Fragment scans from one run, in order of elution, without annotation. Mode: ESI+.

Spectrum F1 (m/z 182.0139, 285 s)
**s, 33-100%** 182.017
**m, 8-33%** 81.985 86.064 125.022 140.018 153.076 155.023 157.877 158.959 158.988 163.026 164.008 165.002 165.042

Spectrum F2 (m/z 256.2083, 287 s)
**s, 33-100%** 256.207
**m, 8-33%** 85.070
**w, 0-8%** 103.023 128.908 134.061 151.095 153.045 156.020 196.048 211.048 215.008 232.846 236.903 245.052

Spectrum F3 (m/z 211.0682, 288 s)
**s, 33-100%** 211.068
**m, 8-33%** 86.065 138.080 183.081
**w, 0-8%** 98.025 99.033 112.053 114.050 137.055 153.012 154.022 155.083 156.096 184.083

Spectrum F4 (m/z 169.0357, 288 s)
**s, 33-100%** 169.037
**m, 8-33%** 151.022
**w, 0-8%** 85.927 96.031 99.020 119.990 126.010 127.010 140.983 141.051 142.050 145.985 157.920 166.962

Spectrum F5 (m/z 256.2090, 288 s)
**s, 33-100%** 256.208
**m, 8-33%** 169.083 228.048 228.103 229.015
**w, 0-8%** 86.063 87.067 126.026 136.029 176.051 213.056 215.987 244.077 246.983

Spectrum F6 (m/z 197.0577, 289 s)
**s, 33-100%** 197.059
**m, 8-33%** 169.072
**w, 0-8%** 98.022 103.015 133.964 141.092 146.016 153.010 153.083 154.017 157.950 170.066 180.031 191.037

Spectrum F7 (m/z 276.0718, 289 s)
**s, 33-100%** 259.050
**m, 8-33%** 84.053 91.020 92.012 120.041 152.044 157.066 174.056 175.024 176.027 203.009 231.063 260.055 274.167

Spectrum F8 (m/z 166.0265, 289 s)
**s, 33-100%** 120.036
**m, 8-33%** 84.928 121.023 122.042 124.037 139.073
**w, 0-8%** 95.017 98.025 103.014 109.038 135.041 139.998 149.054 152.038

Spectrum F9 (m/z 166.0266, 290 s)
**s, 33-100%** 120.038 166.029
**m, 8-33%** 81.023 84.930 100.006 102.931 105.908 107.012 120.938 122.018 123.035 133.025 147.032 150.002

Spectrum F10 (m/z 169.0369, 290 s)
**s, 33-100%** 169.037
**m, 8-33%** 98.024
**w, 0-8%** 84.052 109.964 123.043 131.001 133.055 151.103 152.046 154.006

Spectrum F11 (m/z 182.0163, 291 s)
**s, 33-100%** 153.083 182.016
**m, 8-33%** 74.913 93.006 98.961 108.030 147.019 153.051 154.084 160.003 163.012 163.031 164.012 168.979

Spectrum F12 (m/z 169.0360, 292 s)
**s, 33-100%** 169.037
**m, 8-33%** 141.044
**w, 0-8%** 84.049 84.930 113.063 124.070 125.938 126.013 128.925 139.037 141.092 150.007 150.034 164.946

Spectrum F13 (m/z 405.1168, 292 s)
**s, 33-100%** 405.117
**m, 8-33%** 211.065
**w, 0-8%** 123.070 130.958 166.972 184.923 233.027 250.069 289.003 294.039 304.878 326.927 379.754 400.708

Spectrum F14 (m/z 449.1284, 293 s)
**s, 33-100%** 449.129
**m, 8-33%** 344.010
**w, 0-8%** 82.983 86.063 127.992 141.963 149.079 166.960 184.081 211.030 235.033 303.020 308.224 366.891

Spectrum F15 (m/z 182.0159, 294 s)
**s, 33-100%** 182.017
**m, 8-33%** 80.021 85.034 86.070 89.004 110.029 112.013 125.025 132.030 145.019 153.086 156.018 163.006 164.012

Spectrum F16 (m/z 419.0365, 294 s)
**s, 33-100%** 419.035
**m, 8-33%** 211.068 230.031
**w, 0-8%** 129.020 136.037 185.029 189.937 233.965 294.910 302.983 371.920 375.072 399.183 417.246

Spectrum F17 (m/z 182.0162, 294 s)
**s, 33-100%** 155.060 182.019
**m, 8-33%** 84.906 94.036 99.021 111.050 123.046 127.074 138.019 152.032 153.047 153.079 164.012 168.976

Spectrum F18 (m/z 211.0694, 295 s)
**s, 33-100%** 211.069
**m, 8-33%** 86.065 154.020
**w, 0-8%** 98.027 114.051 115.044 138.078 140.090 155.026 156.974 183.050 183.081 186.911 193.013

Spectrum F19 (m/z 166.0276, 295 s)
**s, 33-100%** 120.038
**m, 8-33%** 84.929 107.014 119.986 120.935 122.040 123.049 125.027 125.930 135.040 146.948 152.012 153.998 166.026

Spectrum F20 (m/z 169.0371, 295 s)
**s, 33-100%** 169.038
**m, 8-33%** 123.020 152.060
**w, 0-8%** 83.945 85.933 98.022 99.019 111.081 139.034 141.052 141.894 142.985 145.004 156.984

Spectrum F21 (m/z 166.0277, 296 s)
**s, 33-100%** 84.930 120.038 166.030
**m, 8-33%** 79.001 102.922 102.931 103.015 121.040 124.040 125.957 137.053 147.039 148.960 162.015

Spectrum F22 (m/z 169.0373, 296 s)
**s, 33-100%** 169.038
**w, 0-8%** 95.023 98.023 120.875 126.041 133.030 139.042 141.047 143.069 145.004 147.004 151.036 154.997 165.989

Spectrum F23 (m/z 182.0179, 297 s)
**s, 33-100%** 164.012 182.017
**m, 8-33%** 86.061 115.923 123.015 138.038 140.020 146.185 153.082 155.063 156.085 159.999 169.004 180.026

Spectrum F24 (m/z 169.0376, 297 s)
**s, 33-100%** 169.035
**m, 8-33%** 98.027 103.975 111.989 141.047 151.077
**w, 0-8%** 85.048 109.028 124.057 143.066 150.003 152.010

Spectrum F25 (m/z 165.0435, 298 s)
**s, 33-100%** 165.044
**m, 8-33%** 84.930 120.035 125.947 132.007 137.065
**w, 0-8%** 97.957 102.934 122.052 125.048 142.930 147.031 152.011 153.085

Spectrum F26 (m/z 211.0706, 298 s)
**s, 33-100%** 211.071
**m, 8-33%** 86.065
**w, 0-8%** 87.068 98.027 114.051 138.080 154.018 155.098 180.081 183.084 184.086 185.103 208.045 209.064

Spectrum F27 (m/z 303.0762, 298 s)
**s, 33-100%** 170.954 221.022 303.075
**m, 8-33%** 118.961 120.969 136.958 152.949 153.033 154.965 219.013 237.017 238.012 285.078 301.026

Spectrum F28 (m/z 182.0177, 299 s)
**s, 33-100%** 153.083 182.016
**m, 8-33%** 98.860 111.050 119.024 125.027 136.995 138.070 154.995 158.031 159.911 164.049 165.054
**w, 0-8%** 156.006

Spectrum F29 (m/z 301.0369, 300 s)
**s, 33-100%** 301.039
**m, 8-33%** 119.044 180.009
**w, 0-8%** 130.006 136.963 162.072 164.028 188.011 201.056 219.011 231.095 250.734 254.952 299.241

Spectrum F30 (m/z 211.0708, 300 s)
**s, 33-100%** 211.071
**m, 8-33%** 86.065 98.026
**w, 0-8%** 84.928 114.051 128.019 129.989 138.079 148.971 153.009 155.040 155.103 183.086 194.050

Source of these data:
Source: Escherichia coli
Instrument: maXis 4G
Study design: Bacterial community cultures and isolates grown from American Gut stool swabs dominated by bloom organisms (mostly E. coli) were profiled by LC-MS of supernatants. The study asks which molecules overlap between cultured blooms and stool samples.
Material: culture supernatant
Extract: solid-phase extraction, methanol eluate
Medium: tryptic soy broth
Study: AMG Bloom Attack
